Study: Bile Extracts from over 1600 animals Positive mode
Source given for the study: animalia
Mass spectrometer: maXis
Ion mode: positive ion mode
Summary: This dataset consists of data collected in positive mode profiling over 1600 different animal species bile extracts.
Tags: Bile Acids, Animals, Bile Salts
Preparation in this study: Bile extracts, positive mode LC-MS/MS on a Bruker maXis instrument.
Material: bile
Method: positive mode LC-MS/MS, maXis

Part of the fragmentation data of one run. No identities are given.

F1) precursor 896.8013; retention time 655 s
Product m/z	Abund
158.966	18.9
200.950	10.7
216.923	18.9
226.954	100.0
294.940	13.0
336.935	17.6
352.899	23.6
362.931	19.5
420.875	18.5
430.912	12.9

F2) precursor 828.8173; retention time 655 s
Product m/z	Abund
135.007	7.4
158.966	17.3
200.950	17.0
216.924	24.4
226.955	100.0
294.937	7.8
336.931	9.1
352.888	15.8
362.925	19.0
420.890	21.5

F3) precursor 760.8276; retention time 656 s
Product m/z	Abund
135.008	11.5
158.965	23.6
200.957	25.9
216.926	35.0
218.921	11.2
226.953	100.0
352.903	21.8
362.923	15.5
430.918	15.7
474.954	9.5

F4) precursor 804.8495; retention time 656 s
Product m/z	Abund
158.968	18.8
200.953	8.0
226.954	100.0
270.993	11.9
294.943	27.1
336.932	10.9
362.927	40.9
430.904	31.0
498.903	8.4
566.898	11.4

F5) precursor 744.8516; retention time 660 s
Product m/z	Abund
135.005	20.7
158.967	11.9
197.976	6.6
200.951	100.0
226.949	46.7
269.989	7.0
270.951	19.8
270.978	40.3
336.928	40.0
404.907	11.2

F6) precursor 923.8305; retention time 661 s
Product m/z	Abund
158.964	25.3
226.953	100.0
243.933	21.4
268.965	10.9
270.983	12.5
336.927	9.4
362.931	31.8
380.951	10.4
430.912	17.8
498.896	10.7

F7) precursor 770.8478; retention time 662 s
Product m/z	Abund
158.963	16.4
226.953	100.0
227.954	5.8
294.941	4.9
362.925	15.0
430.908	8.8

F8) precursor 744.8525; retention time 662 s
Product m/z	Abund
158.967	13.7
200.953	100.0
226.950	33.3
265.951	8.9
268.950	9.0
270.980	55.2
336.921	46.7
362.935	8.8
404.910	17.9
406.936	8.7

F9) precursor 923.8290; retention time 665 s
Product m/z	Abund
134.998	14.9
158.965	26.0
200.952	21.7
226.951	100.0
244.985	12.9
270.975	15.6
312.045	11.8
362.930	22.4
430.913	30.8
447.913	12.3

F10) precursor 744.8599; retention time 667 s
Product m/z	Abund
135.001	27.9
158.967	11.8
200.951	100.0
216.924	6.3
226.951	44.7
270.975	40.3
336.919	28.4
362.919	8.6
404.901	8.0
474.933	7.8

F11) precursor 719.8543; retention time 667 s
Product m/z	Abund
135.005	17.3
158.964	26.7
176.066	9.0
200.948	19.9
226.954	100.0
243.937	31.5
244.962	9.6
312.039	14.0
312.968	9.6
362.926	15.8

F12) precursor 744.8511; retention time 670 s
Product m/z	Abund
135.009	20.7
158.965	10.4
200.952	100.0
202.985	13.9
226.949	62.3
268.939	8.9
270.977	52.1
336.928	41.8
362.932	7.6
430.918	8.2

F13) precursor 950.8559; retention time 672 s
Product m/z	Abund
200.955	44.9
226.952	100.0
270.938	14.5
270.976	52.3
336.920	35.4
362.921	16.2
404.923	32.2
406.959	18.1
430.909	19.7
474.936	16.6

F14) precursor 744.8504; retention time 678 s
Product m/z	Abund
135.002	26.8
200.873	5.6
200.953	100.0
201.957	10.5
226.950	49.7
265.967	5.9
270.978	56.2
336.928	28.9
362.925	10.9
406.947	6.3

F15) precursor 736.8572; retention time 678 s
Product m/z	Abund
158.965	21.5
161.023	4.6
226.897	6.8
226.953	100.0
270.975	8.2
294.940	13.9
362.876	5.0
362.930	25.1
430.864	5.5
430.902	7.2

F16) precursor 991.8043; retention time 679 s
Product m/z	Abund
158.960	11.8
226.953	100.0
243.937	11.9
270.983	12.3
294.946	7.3
312.044	8.2
362.930	18.8
430.919	27.2
447.906	14.5
583.871	9.2

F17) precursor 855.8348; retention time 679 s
Product m/z	Abund
158.962	11.8
226.954	100.0
243.952	11.2
270.974	9.0
310.993	9.0
362.895	8.6
362.926	21.4
380.957	11.0
430.910	8.8
447.874	8.7

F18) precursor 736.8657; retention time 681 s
Product m/z	Abund
158.966	15.5
226.953	100.0
227.948	4.3
270.980	3.4
294.940	13.6
362.930	22.7
399.049	3.3
399.079	7.3
430.915	16.3
498.863	4.7

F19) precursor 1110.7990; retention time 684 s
Product m/z	Abund
158.969	11.8
226.954	94.0
294.938	20.8
362.926	52.0
430.913	100.0
432.922	10.8
498.904	33.3
566.881	29.3
634.882	19.5
702.837	13.8

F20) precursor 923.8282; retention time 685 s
Product m/z	Abund
158.968	16.7
226.954	100.0
243.934	11.9
270.971	20.3
362.893	10.1
362.923	13.4
401.085	9.4
430.917	17.8
447.908	11.7
515.892	9.1

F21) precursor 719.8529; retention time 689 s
Product m/z	Abund
135.004	7.2
158.966	30.9
176.064	15.2
200.956	12.5
226.952	100.0
243.940	10.5
244.977	12.1
311.004	7.4
312.045	7.2
447.891	7.2

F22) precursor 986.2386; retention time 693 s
Product m/z	Abund
226.046	4.9
226.952	28.1
239.096	4.7
270.979	5.5
299.053	4.8
357.063	6.0
430.889	7.4
498.886	4.1
566.902	3.9
986.232	100.0

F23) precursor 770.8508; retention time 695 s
Product m/z	Abund
158.964	13.9
226.952	100.0
227.953	3.0
294.936	6.2
362.925	11.7
430.911	4.5

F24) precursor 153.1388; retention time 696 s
Product m/z	Abund
96.086	6.4
97.060	6.4
111.096	11.3
124.095	5.5
125.086	7.2
153.141	100.0

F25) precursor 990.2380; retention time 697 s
Product m/z	Abund
158.970	5.1
226.954	16.5
362.921	6.9
985.229	5.7
986.111	5.7
986.234	46.9
987.240	100.0
988.124	10.3
988.235	65.3
990.227	17.4

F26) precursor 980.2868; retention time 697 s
Product m/z	Abund
225.045	19.5
226.951	49.8
239.095	57.4
299.061	100.0
300.062	19.9
355.067	52.6
359.026	43.1
360.027	21.2
429.087	49.2
503.107	21.8

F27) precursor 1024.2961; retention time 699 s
Product m/z	Abund
158.968	28.0
167.056	56.1
225.043	45.0
226.952	49.9
239.095	90.2
299.061	100.0
355.065	72.2
356.070	32.3
359.028	71.0
429.089	40.2

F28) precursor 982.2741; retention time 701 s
Product m/z	Abund
167.056	35.4
225.046	37.1
226.949	30.7
239.095	74.0
299.060	100.0
355.070	75.0
356.068	28.3
359.028	45.9
415.033	25.9
429.087	61.7

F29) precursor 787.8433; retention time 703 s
Product m/z	Abund
158.966	34.8
226.902	10.1
226.952	100.0
243.943	24.4
244.982	8.4
294.928	6.6
312.042	11.6
362.925	10.7
379.917	9.0
566.836	6.9

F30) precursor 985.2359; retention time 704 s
Product m/z	Abund
167.060	4.8
226.952	5.1
239.094	5.1
299.058	8.9
300.062	3.6
355.073	6.7
356.061	4.0
359.029	3.9
360.030	4.4
985.238	100.0

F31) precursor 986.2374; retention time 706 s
Product m/z	Abund
167.053	3.7
225.044	3.0
226.953	4.3
239.094	2.2
299.058	6.0
356.076	2.7
357.074	2.2
359.041	2.4
361.025	2.3
986.235	100.0

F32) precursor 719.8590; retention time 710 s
Product m/z	Abund
158.966	19.9
176.069	13.6
200.947	8.8
226.952	100.0
228.958	7.8
243.944	34.4
270.986	7.5
294.946	10.8
310.028	7.4
312.032	8.1

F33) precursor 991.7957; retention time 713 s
Product m/z	Abund
226.953	60.5
270.975	12.7
362.928	29.7
379.905	10.7
430.909	12.7
447.894	16.0
987.232	51.4
988.232	94.7
989.235	100.0
990.240	50.3

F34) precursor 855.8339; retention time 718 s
Product m/z	Abund
158.962	20.3
200.948	10.1
226.951	100.0
244.980	8.6
311.016	10.5
311.930	13.7
362.924	18.0
430.905	11.9
447.906	13.5
540.890	8.8

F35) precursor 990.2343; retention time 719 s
Product m/z	Abund
226.954	31.8
362.925	10.6
430.916	9.9
447.878	5.8
447.910	5.3
985.208	3.7
986.232	63.3
987.234	100.0
988.237	74.6
990.229	16.0

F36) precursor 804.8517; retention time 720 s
Product m/z	Abund
158.967	18.6
159.970	6.1
200.953	8.4
226.948	100.0
227.954	9.5
256.946	5.9
294.943	14.8
362.922	27.7
430.906	24.7
498.898	10.8

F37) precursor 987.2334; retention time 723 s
Product m/z	Abund
226.953	10.9
362.932	3.9
430.909	3.4
985.238	100.0
987.238	94.7

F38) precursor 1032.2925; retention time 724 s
Product m/z	Abund
158.965	29.3
216.929	11.1
226.952	100.0
270.954	13.0
294.940	10.6
352.898	10.2
362.921	20.5
420.849	10.6
420.880	9.9
430.926	32.9

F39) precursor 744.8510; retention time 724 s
Product m/z	Abund
134.968	7.3
135.004	37.8
158.959	7.7
200.953	100.0
226.954	48.6
269.993	7.3
270.979	27.1
333.106	6.7
336.919	22.9
430.892	6.6

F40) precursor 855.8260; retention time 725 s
Product m/z	Abund
158.966	17.8
200.954	12.2
226.950	100.0
243.930	14.9
243.948	15.8
294.946	8.5
362.919	17.7
379.917	10.2
430.914	12.5
447.907	10.9

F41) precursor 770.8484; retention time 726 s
Product m/z	Abund
158.966	13.5
226.952	100.0
294.939	8.5
362.923	11.6
430.914	5.9

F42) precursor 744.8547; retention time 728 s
Product m/z	Abund
134.999	13.8
158.964	13.4
200.953	100.0
226.953	41.2
243.944	9.3
270.980	44.7
336.927	67.4
362.914	9.5
404.920	29.1
472.908	26.3

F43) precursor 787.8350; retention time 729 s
Product m/z	Abund
158.963	22.4
174.957	9.9
200.951	13.2
226.952	100.0
243.940	37.9
310.926	10.1
311.910	11.7
336.922	8.2
362.916	12.3
378.913	16.1

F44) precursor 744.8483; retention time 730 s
Product m/z	Abund
158.965	16.3
200.952	100.0
226.950	40.6
268.950	12.0
270.979	24.2
336.925	61.7
362.919	9.2
404.908	21.5
406.956	7.3
593.299	7.0

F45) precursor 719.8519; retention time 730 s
Product m/z	Abund
107.965	6.5
158.959	18.1
174.953	8.8
200.953	23.5
226.951	100.0
242.941	10.9
243.945	34.7
244.980	11.8
294.945	17.2
310.924	9.8

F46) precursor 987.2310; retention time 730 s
Product m/z	Abund
226.950	6.1
985.233	100.0
987.234	84.1

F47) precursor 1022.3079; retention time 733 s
Product m/z	Abund
158.966	33.3
200.956	10.6
226.954	100.0
362.910	9.3
362.934	9.5
410.856	8.6
420.889	24.5
430.921	7.8
478.845	8.9
546.841	10.4

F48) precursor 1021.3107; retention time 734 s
Product m/z	Abund
158.969	23.7
200.950	30.1
226.953	100.0
336.926	33.8
362.920	9.8
404.910	16.5
430.922	11.7
472.898	23.7
608.854	10.4
608.885	16.4

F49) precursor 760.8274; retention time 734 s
Product m/z	Abund
158.968	19.8
200.955	21.5
216.924	27.7
226.953	100.0
336.927	29.0
362.923	11.3
404.917	15.5
430.916	9.4
472.904	13.2
540.898	8.7

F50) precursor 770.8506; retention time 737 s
Product m/z	Abund
158.964	18.1
226.953	100.0
227.957	4.6
362.926	15.7
430.914	10.0

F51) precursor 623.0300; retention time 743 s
Product m/z	Abund
331.954	12.2
351.951	14.5
393.970	22.5
455.994	18.5
475.999	25.1
477.982	40.9
540.008	98.0
541.008	13.5
558.020	35.5
623.034	100.0

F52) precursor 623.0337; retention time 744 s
Product m/z	Abund
331.951	9.6
393.971	20.3
413.974	14.1
415.976	13.5
455.990	16.2
475.992	25.0
477.992	36.8
540.007	100.0
558.013	28.5
623.031	82.2

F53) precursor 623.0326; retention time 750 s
Product m/z	Abund
393.971	30.2
413.981	13.6
415.972	16.1
455.991	22.2
475.996	24.4
477.989	41.4
540.006	100.0
541.008	13.9
558.016	36.4
623.030	82.8

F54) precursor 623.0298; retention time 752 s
Product m/z	Abund
331.954	12.3
393.970	22.8
413.972	15.1
415.972	15.2
455.988	18.4
475.992	25.9
477.990	40.1
540.007	100.0
558.017	36.7
623.029	86.8

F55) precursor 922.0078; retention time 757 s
Product m/z	Abund
301.142	100.0
302.104	7.1
302.146	20.2
302.182	5.6
458.734	5.4
644.016	11.3
746.187	5.7
801.899	6.8
873.468	5.2
922.010	54.4

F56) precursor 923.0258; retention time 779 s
Product m/z	Abund
161.004	9.2
301.052	14.0
301.137	100.0
302.150	23.0
622.049	25.2
623.829	10.2
790.002	9.3
923.016	59.4

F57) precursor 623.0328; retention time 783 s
Product m/z	Abund
331.953	13.8
393.969	22.3
413.977	20.2
415.974	15.7
455.989	20.2
475.996	23.5
477.990	37.8
540.005	100.0
558.020	36.6
623.031	92.5

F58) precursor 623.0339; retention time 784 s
Product m/z	Abund
331.956	12.5
393.970	23.7
413.976	16.6
415.976	13.7
455.990	21.9
475.997	28.9
477.988	37.4
540.006	100.0
558.018	31.1
623.032	85.9

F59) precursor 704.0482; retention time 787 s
Product m/z	Abund
296.996	5.4
602.037	8.5
622.029	9.0
644.013	100.0
645.025	22.5

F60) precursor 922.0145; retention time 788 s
Product m/z	Abund
301.134	45.2
302.145	15.0
303.153	5.5
304.265	6.2
319.160	5.8
677.919	7.1
922.014	100.0

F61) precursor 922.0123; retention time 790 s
Product m/z	Abund
299.117	4.2
301.074	6.8
301.142	58.0
302.122	4.8
302.143	7.9
643.987	5.9
644.029	10.3
922.020	100.0

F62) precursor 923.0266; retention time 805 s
Product m/z	Abund
301.036	15.4
301.141	100.0
727.879	12.6
789.996	17.5
923.016	66.2

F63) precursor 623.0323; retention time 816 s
Product m/z	Abund
331.952	13.4
393.972	23.3
413.978	16.8
415.973	14.5
455.988	24.4
475.992	22.8
477.989	37.6
540.007	100.0
558.014	37.1
623.032	93.7

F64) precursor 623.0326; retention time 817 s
Product m/z	Abund
331.954	12.6
393.969	21.1
413.975	13.6
415.973	11.5
455.985	18.8
475.993	22.5
477.990	37.6
540.005	100.0
558.018	32.2
623.030	82.4

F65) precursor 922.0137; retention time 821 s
Product m/z	Abund
301.140	48.5
644.003	9.8
644.971	3.9
922.011	100.0

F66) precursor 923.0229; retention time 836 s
Product m/z	Abund
301.141	100.0
302.141	43.8
668.918	10.4
789.986	12.4
815.814	10.6
923.012	39.4

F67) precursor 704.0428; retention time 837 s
Product m/z	Abund
306.886	5.6
386.013	5.4
582.018	5.1
602.014	13.7
643.952	25.9
644.008	100.0
644.961	9.2
645.019	9.2
